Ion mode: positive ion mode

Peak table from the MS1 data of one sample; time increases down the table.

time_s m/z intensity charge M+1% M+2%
656 140.991 2.0e1 - - -
656 171.990 8.1e0 - - -
656 146.975 7.8e0 - - -
656 128.949 3.1e1 - - -
656 520.282 1.6e1 - - -
657 241.884 2.1e1 - - -
658 143.958 2.3e1 - - -
658 140.958 7.5e0 - - -
661 141.964 6.2e1 - - -
661 130.009 1.2e1 - - -
661 333.239 5.6e1 - - -
662 142.986 1.2e1 - - -
662 558.180 1.2e1 - - -
663 139.990 3.4e1 - - -
663 494.328 8.1e0 - - -
664 143.961 2.4e1 - - -
665 331.138 8.1e0 - - -
666 145.959 1.4e1 - - -
667 113.016 2.0e1 - - -
667 169.976 1.2e1 - - -
667 101.071 1.0e1 - - -
667 334.259 9.5e0 - - -
667 130.966 2.7e1 - - -
667 154.973 1.1e1 - - -
667 159.966 1.0e1 - - -
668 100.509 4.3e1 - - -
668 111.982 1.7e1 - - -
669 334.244 2.0e1 - - -
669 112.518 1.6e1 - - -
669 112.960 1.4e1 - - -
669 140.996 1.4e1 - - -
670 128.954 3.8e1 - - -
670 579.278 3.7e1 - - -
670 479.287 3.0e1 - - -
671 115.967 3.1e1 - - -
671 142.991 1.0e1 - - -
672 144.985 9.1e0 - - -
672 139.020 9.1e0 - - -
673 113.011 1.7e1 - - -
673 480.294 1.0e1 - - -
673 111.520 2.7e1 - - -
673 497.307 1.4e1 - - -
674 111.517 2.3e1 - - -
674 532.339 9.1e0 - - -
674 111.980 1.6e1 - - -
674 169.981 1.1e1 - - -
674 140.956 8.1e0 - - -
675 100.012 1.3e1 - - -
675 353.266 4.3e1 - - -
675 186.957 3.5e1 - - -
675 1014.533 1.6e1 - - -
675 1015.278 9.9e0 - - -
676 505.255 3.7e1 - - -
676 143.961 2.6e1 - - -
676 114.977 8.7e0 - - -
676 1353.060 1.1e1 - - -
676 637.216 9.1e0 - - -
676 335.170 8.8e0 - - -
677 111.985 1.7e1 - - -
677 1352.402 1.1e1 - - -
678 337.273 4.2e1 - - -
678 140.997 1.5e1 - - -
678 488.268 8.1e0 - - -
678 487.246 3.3e1 - - -
679 158.003 1.4e1 - - -
679 169.985 8.1e0 - - -
679 128.950 2.6e1 - - -
680 130.964 2.7e1 - - -
680 542.321 1.1e1 - - -
680 137.961 8.1e0 - - -
681 452.247 3.4e1 - - -
681 101.068 1.3e1 - - -
681 201.003 1.2e1 - - -
681 412.203 2.0e1 - - -
681 523.281 1.6e1 - - -
682 507.270 1.6e1 - - -
682 102.084 7.8e0 - - -
683 241.886 1.7e1 - - -
683 110.518 9.1e0 - - -
684 100.014 9.1e0 - - -
684 159.965 1.2e1 - - -
684 126.971 8.1e0 - - -
685 635.203 3.0e1 1 39 -
685 243.881 8.1e0 - - -
685 158.000 1.4e1 - - -
686 537.301 3.6e1 - - -
686 153.975 1.3e1 - - -
687 139.986 3.9e1 - - -
687 633.199 2.6e1 - - -
687 112.519 1.6e1 - - -
687 580.288 3.2e1 - - -
687 333.245 1.8e1 - - -
687 581.269 1.5e1 - - -
687 498.305 1.1e1 - - -
688 139.990 4.9e1 - - -
688 261.219 2.5e1 - - -
688 532.339 2.5e1 - - -
688 596.311 2.4e1 - - -
688 102.093 1.1e1 - - -
688 275.194 8.1e0 - - -
